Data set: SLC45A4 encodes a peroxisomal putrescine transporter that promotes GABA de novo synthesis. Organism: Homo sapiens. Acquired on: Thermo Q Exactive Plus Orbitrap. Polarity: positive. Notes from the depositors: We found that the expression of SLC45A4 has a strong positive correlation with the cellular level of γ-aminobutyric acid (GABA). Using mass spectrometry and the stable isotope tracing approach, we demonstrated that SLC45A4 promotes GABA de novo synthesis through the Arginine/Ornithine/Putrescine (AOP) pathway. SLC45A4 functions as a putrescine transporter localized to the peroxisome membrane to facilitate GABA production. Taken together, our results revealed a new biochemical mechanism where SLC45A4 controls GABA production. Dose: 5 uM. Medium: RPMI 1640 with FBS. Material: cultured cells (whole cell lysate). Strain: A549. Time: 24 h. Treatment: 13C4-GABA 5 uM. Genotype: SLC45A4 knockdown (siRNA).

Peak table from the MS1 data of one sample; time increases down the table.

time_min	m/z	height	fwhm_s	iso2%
8.85	537.056	5.9e4	3	-
8.85	531.037	6.2e4	6	-
8.85	89.080	4.8e4	601	-
8.86	175.119	1.0e5	18	-
8.86	464.307	8.7e4	15	-
8.86	171.076	4.8e4	10	-
8.86	450.292	3.5e4	14	-
8.87	159.185	6.5e4	51	-
8.87	239.665	5.9e4	40	-
8.87	182.009	3.4e4	71	-
8.87	188.092	3.4e4	621	-
8.88	92.071	7.3e4	162	-
8.88	697.085	6.3e4	11	-
8.88	350.216	3.4e4	12	-
8.89	179.048	1.6e5	7	-
8.89	167.169	9.7e4	59	-
8.89	347.050	8.6e4	5	-
8.89	133.133	7.3e4	184	-
8.89	982.183	4.8e4	5	-
8.89	176.103	4.5e4	6	-
8.89	960.203	4.0e4	4	-
8.89	290.198	1.7e5	6	-
8.89	675.103	1.6e5	9	-
8.89	322.070	1.2e5	10	-
8.89	387.064	1.1e5	9	-
8.89	233.059	7.5e4	7	-
8.89	336.132	5.9e4	7	-
8.89	349.117	5.4e4	8	-
8.89	233.914	5.3e4	8	-
8.89	668.131	5.1e4	7	-
8.89	315.072	4.0e4	3	-
8.89	162.022	3.7e4	6	-
8.90	316.057	1.7e5	7	-
8.90	339.096	1.6e5	9	-
8.90	289.048	1.3e5	7	-
8.90	348.043	9.6e4	6	-
8.90	304.059	7.9e4	7	-
8.90	332.031	6.5e4	6	-
8.90	347.041	5.9e4	12	-
8.90	300.062	5.7e4	7	-
8.90	151.011	5.6e4	11	-
8.90	164.007	4.8e4	12	-
8.90	235.912	4.5e4	8	-
8.90	293.090	4.4e4	8	-
8.90	211.071	4.3e4	12	-
8.90	141.066	3.4e4	632	-
8.90	138.091	3.2e4	411	-
8.90	369.004	3.1e4	8	-
8.90	485.032	3.1e4	12	-
8.91	339.133	1.5e5	7	-
8.91	154.645	1.4e5	13	-
8.91	659.139	1.2e5	8	-
8.91	277.049	1.2e5	8	-
8.91	162.008	1.1e5	12	-
8.91	328.057	9.0e4	7	-
8.91	288.064	8.8e4	8	-
8.91	276.064	7.7e4	7	-
8.91	351.132	7.3e4	5	-
8.91	361.078	5.7e4	9	-
8.91	280.175	5.4e4	22	-
8.91	260.070	5.2e4	8	-
8.91	499.579	5.1e4	6	-
8.91	261.053	4.5e4	8	-
8.91	258.054	3.8e4	6	-
8.91	123.085	3.7e4	55	-
8.91	112.095	3.4e4	85	-
8.91	348.979	3.1e4	13	-
8.91	103.956	3.1e4	3	-
8.91	114.128	1.7e5	59	-
8.91	211.012	8.6e4	19	-
8.91	652.168	5.5e4	6	-
8.91	148.097	4.3e4	37	-
8.91	691.067	4.0e4	8	-
8.91	352.127	3.3e4	6	-
8.92	444.379	1.2e5	107	-
8.92	149.013	1.2e5	12	-
8.92	86.097	8.3e4	102	-
8.92	356.075	6.9e4	12	-
8.92	129.066	5.2e4	11	-
8.92	265.177	3.8e4	62	-
8.92	245.059	3.6e4	5	-
8.92	292.059	3.5e4	8	-
8.92	229.118	3.4e4	8	-
8.92	402.210	3.1e4	68	-
8.92	340.160	3.0e4	4	-
8.92	307.078	1.1e5	8	-
8.92	139.123	1.1e5	96	-
8.92	340.080	9.5e4	11	-
8.92	630.185	7.5e4	5	-
8.92	259.038	7.4e4	8	-
8.92	428.041	6.6e4	16	-
8.92	145.985	4.8e4	10	-
8.92	313.058	4.4e4	7	-
8.92	355.090	4.3e4	11	-
8.92	76.022	3.8e4	6	-
8.92	327.063	3.5e4	4	-
8.92	208.990	3.1e4	23	-
8.93	199.039	2.2e5	52	-
8.93	247.166	1.6e5	173	-
8.93	409.046	1.3e5	16	-
